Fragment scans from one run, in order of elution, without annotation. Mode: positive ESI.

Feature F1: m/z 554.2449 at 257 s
126.0253 191
186.0918 121
191.1386 97
208.0652 88
219.1259 72
284.1541 121
337.2520 103
355.2654 73
383.2244 70
518.2194 444
519.2341 88
536.2393 549
537.2409 150
554.2477 999

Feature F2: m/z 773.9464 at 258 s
126.0208 42
337.2499 27
355.2609 29
462.2669 205
463.2690 63
464.2655 18
480.2769 999
481.2806 299
482.2779 95
498.2874 225
499.2904 69
500.2886 23
516.2988 96
517.3022 19

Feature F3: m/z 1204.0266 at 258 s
462.2744 78
480.2100 62
480.2758 506
481.2770 156
482.2748 79
498.2934 205
499.2862 71
516.2968 126
517.3050 53
1031.5891 999
1032.4943 60
1032.5953 512
1033.5901 197
1034.5967 259

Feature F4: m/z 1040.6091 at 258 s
462.2651 129
480.2745 796
481.2773 494
498.2850 308
499.2945 121
516.2974 459
517.2983 125
533.3220 102
538.2808 194
539.2722 93
1031.5918 999
1032.5977 619
1033.5927 249
1034.6072 97

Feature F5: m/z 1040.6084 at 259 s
462.2570 90
480.2744 999
481.2736 195
482.2753 102
498.2900 279
499.2967 128
516.2990 344
517.2939 158
533.3205 84
538.2906 257
1031.5933 860
1032.5939 535
1033.5864 203
1034.5981 96

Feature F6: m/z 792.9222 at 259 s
126.0217 222
355.2690 58
462.2731 195
463.2706 73
480.2769 999
481.2748 313
482.2740 135
483.2769 68
498.2948 86
499.2866 69
517.3035 68
533.3356 59
538.2847 159
539.2855 62

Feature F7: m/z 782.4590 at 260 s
462.2663 141
463.2753 75
480.2786 999
481.2833 235
482.2757 67
498.2906 202
499.2950 63
516.2944 163
517.3167 64
518.3030 27
520.2697 30
533.3312 54
538.2794 152
539.2736 37

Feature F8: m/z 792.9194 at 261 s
126.0226 208
197.1205 65
337.2484 53
462.2637 312
463.2687 143
480.2772 999
481.2775 236
482.2760 126
498.2915 143
499.3007 64
516.2948 106
538.2819 145
539.2835 125
600.6168 55

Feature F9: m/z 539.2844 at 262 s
128.0214 55
141.0536 54
148.0029 999
150.0016 65
177.1291 38
228.1148 40
357.0868 37
395.2704 50
413.2691 118
414.2257 94
484.2408 62
485.2433 38
502.2650 137
520.2542 61

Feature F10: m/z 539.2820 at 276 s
148.0042 999
149.0077 52
149.9939 54
255.2102 52
337.2557 76
377.2383 57
395.2572 142
413.2676 320
462.2676 69
464.2654 53
484.2503 207
485.2653 96
502.2529 129
503.2305 54

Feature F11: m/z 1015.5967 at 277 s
337.2538 89
462.2693 999
463.2665 228
464.2815 106
480.2210 57
480.2773 738
481.2803 201
482.2766 37
498.2897 475
499.2898 174
500.3013 46
516.3018 312
517.2991 70
1015.6031 65

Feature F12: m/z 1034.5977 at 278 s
337.2514 65
462.2670 999
463.2697 317
464.2672 93
480.2765 940
481.2814 310
482.2799 87
498.2880 971
499.2904 302
500.2885 101
516.2988 522
517.3024 195
1031.5946 281
1032.5978 224

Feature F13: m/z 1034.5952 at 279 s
337.2516 64
462.2662 996
463.2701 313
464.2672 91
480.2773 951
481.2800 318
482.2799 92
498.2876 999
499.2915 303
500.2909 91
516.2986 536
517.3016 167
1031.5896 233
1032.5963 166

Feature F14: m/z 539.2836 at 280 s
148.0031 999
149.0024 72
337.2455 144
359.2299 94
377.2511 108
395.2508 234
413.2647 215
414.2635 61
462.2672 78
484.2530 285
485.2559 61
502.2609 112
503.2651 76
520.2813 70

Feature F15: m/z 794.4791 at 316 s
86.0973 330
101.0698 173
104.0523 171
120.0791 999
129.0683 195
129.0989 347
136.0732 419
143.1150 272
159.0931 299
191.0827 193
197.1350 185
199.1818 178
243.1385 201
531.2667 187

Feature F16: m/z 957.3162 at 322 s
84.0469 154
86.0966 210
120.0786 554
121.0917 138
129.1033 148
136.0769 999
137.0817 120
159.0896 552
173.1295 146
184.0707 126
201.1245 167
316.1516 193
334.1444 154
657.2842 133

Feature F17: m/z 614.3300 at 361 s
122.0605 149
140.0685 118
152.0706 171
188.0919 449
206.1024 124
220.0359 73
294.0772 63
311.2176 86
311.2567 999
312.2589 166
512.2803 72
513.2682 121
530.2794 235
557.1580 107

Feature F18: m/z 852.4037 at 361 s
84.0429 53
110.0685 91
120.0799 230
129.1008 129
136.0741 308
199.1071 51
201.1187 82
226.1232 43
227.1024 48
239.1107 44
385.2731 66
437.1920 999
438.2003 210
439.2063 62

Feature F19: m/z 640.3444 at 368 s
86.0985 47
95.0850 200
104.1049 48
173.0818 51
184.0706 136
188.0860 75
214.9639 52
215.1038 49
220.0347 91
286.9903 57
287.0655 62
337.2700 999
338.2800 92
503.1891 56

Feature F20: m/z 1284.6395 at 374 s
494.3180 139
495.3299 59
580.3076 123
581.2988 69
628.3159 154
629.3324 65
646.3356 135
647.3328 40
648.3530 56
664.2716 106
664.3467 999
665.2911 43
665.3519 390
666.3535 116

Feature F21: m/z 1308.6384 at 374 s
184.0748 50
494.3251 144
526.2883 68
604.3023 137
652.3239 75
653.3282 67
670.3336 124
671.3373 49
686.3338 169
687.3205 36
687.3549 63
688.3397 999
689.3510 369
690.3516 58

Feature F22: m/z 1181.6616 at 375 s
104.1062 93
184.0743 55
213.0893 41
385.2689 79
494.3204 999
495.3315 352
496.3329 81
516.3112 220
517.3055 61
518.3228 99
519.3298 42
634.3397 58
640.3558 144
688.3717 45

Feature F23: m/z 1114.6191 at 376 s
86.0957 37
104.1061 77
184.0740 85
361.2703 107
362.2696 52
385.2717 133
386.2692 33
494.3231 999
495.3301 248
496.3253 38
516.2756 38
546.2900 34
566.3254 51
568.2526 39

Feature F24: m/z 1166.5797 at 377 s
184.0724 32
269.2361 40
287.2356 32
337.2704 56
361.2180 41
361.2730 999
362.2787 334
363.2812 57
385.2777 52
494.3259 75
546.2860 379
547.2849 144
688.3411 59
689.3433 42

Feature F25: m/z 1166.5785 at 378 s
361.2237 66
361.2733 999
362.2793 152
363.2799 49
374.2696 41
386.2722 60
502.2942 81
524.2749 42
542.3266 45
546.2883 196
547.2802 58
548.2784 143
643.2805 75
664.3420 72

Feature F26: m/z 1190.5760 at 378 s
361.2706 454
362.2752 130
385.2696 999
386.2778 389
502.2992 75
527.2859 93
552.2711 63
570.2181 92
570.2792 478
571.2878 102
643.2755 87
686.3112 86
688.3323 124
1142.4260 93

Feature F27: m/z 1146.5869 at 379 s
354.2730 21
361.2767 58
385.2285 95
385.2740 999
386.2775 308
387.2793 53
522.2744 23
523.2846 28
524.2821 119
525.2823 33
526.2936 761
527.2941 281
528.3001 45
643.2855 35

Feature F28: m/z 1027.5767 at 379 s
130.0668 83
145.0997 74
157.0992 84
217.1064 116
361.2740 999
362.2849 116
385.2721 830
386.2767 283
387.2751 84
502.2950 392
503.2921 110
526.2935 603
527.2929 161
643.2817 77

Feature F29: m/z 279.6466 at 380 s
86.0977 179
104.1055 251
124.9978 329
136.9321 120
154.9417 110
162.9452 130
172.9500 123
181.0235 229
184.0723 999
190.9594 148
198.9662 118
216.9778 184
228.9797 107
240.0979 262

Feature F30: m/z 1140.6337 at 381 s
184.0728 459
185.0739 20
186.0783 15
337.2759 10
385.2701 21
502.3369 12
520.3398 999
521.3416 248
522.3452 66
523.3419 10
542.3209 15
570.2819 25

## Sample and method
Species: Mus musculus
Instrument: maXis
Sample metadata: treatment: antibiotics and bile acid gavage; material: liver
Data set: Antibiotic Mice Liver data
Accession: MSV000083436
